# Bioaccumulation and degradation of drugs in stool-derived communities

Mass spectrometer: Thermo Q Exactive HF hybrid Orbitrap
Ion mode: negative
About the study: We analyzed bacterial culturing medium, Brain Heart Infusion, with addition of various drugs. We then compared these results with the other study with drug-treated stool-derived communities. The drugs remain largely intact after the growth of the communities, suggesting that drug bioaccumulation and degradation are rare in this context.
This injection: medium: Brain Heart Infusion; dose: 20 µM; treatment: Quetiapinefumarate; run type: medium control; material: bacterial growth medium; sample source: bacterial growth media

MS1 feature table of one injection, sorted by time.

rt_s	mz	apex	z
33	302.140	1.7e5	-
33	242.103	1.7e5	-
33	203.129	1.7e5	-
33	319.167	1.7e5	-
33	290.104	1.5e5	-
33	99.044	1.5e5	-
33	182.028	1.5e5	-
33	227.104	1.3e5	-
33	126.019	1.1e6	-
33	271.130	1.1e6	1
33	173.081	5.6e5	-
33	355.128	4.8e5	-
33	309.146	4.5e5	-
33	317.172	2.8e5	-
33	143.071	2.6e5	-
33	299.198	2.2e5	-
33	272.170	2.1e5	-
33	266.016	1.9e5	-
33	202.929	1.9e5	-
33	385.160	1.8e5	-
33	252.948	1.8e5	-
33	396.250	1.8e5	-
33	139.006	1.7e5	-
33	167.931	1.5e5	-
33	172.991	1.5e5	-
33	225.088	1.5e5	-
33	109.040	1.4e5	-
34	228.124	8.9e5	-
34	182.009	7.0e5	-
34	242.013	6.8e5	-
34	250.109	6.5e5	-
34	330.135	6.4e5	-
34	341.112	2.0e5	-
34	329.172	1.9e5	-
34	274.109	1.7e5	-
34	181.061	1.5e5	-
34	171.066	1.5e5	-
34	278.140	1.4e5	-
34	382.235	1.4e5	-
34	239.104	1.3e5	-
34	95.024	9.2e5	-
34	285.182	8.4e5	1
34	71.013	3.6e5	-
34	421.187	2.3e5	-
34	208.061	2.0e5	-
34	278.104	1.9e5	-
34	352.188	1.6e5	-
34	407.072	1.5e5	-
34	94.029	1.4e5	-
35	167.034	7.9e5	-
35	153.030	6.9e5	-
35	216.980	4.6e5	-
35	275.140	3.6e5	-
35	249.153	3.5e5	-
35	249.008	2.0e5	-
35	321.146	1.8e5	-
35	437.292	1.8e5	-
35	211.109	1.6e5	-
35	286.141	1.5e5	-
35	180.899	1.3e5	-
35	271.167	1.1e6	-
35	61.987	9.1e5	-
35	205.073	4.3e5	-
35	185.042	3.6e5	-
35	273.088	3.3e5	-
35	257.984	2.6e5	-
35	305.151	2.0e5	-
35	147.044	1.9e5	-
35	315.099	1.7e5	-
35	258.098	1.4e5	-
35	159.066	5.5e5	-
35	199.978	2.8e5	-
35	207.051	2.8e5	-
35	241.156	2.6e5	-
35	143.051	2.0e5	-
35	123.019	1.8e5	-
36	255.129	1.3e6	-
36	260.970	1.0e6	-
36	323.099	8.7e5	-
36	279.109	4.6e5	-
36	174.059	4.0e5	-
36	244.029	3.5e5	-
36	202.072	3.5e5	-
36	199.072	2.9e5	-
36	108.045	2.8e5	-
36	301.974	2.8e5	-
36	333.028	2.4e5	-
36	168.066	2.0e5	-
36	345.081	1.9e5	-
36	289.974	1.8e5	-
36	209.082	1.6e5	-
36	179.046	1.6e5	-
36	250.942	1.5e5	-
36	326.209	1.5e5	-
36	290.161	1.5e5	-
36	227.092	1.5e5	-
36	157.011	1.4e5	-
36	220.045	1.3e5	-
36	197.022	1.3e5	-
36	382.199	1.6e6	1
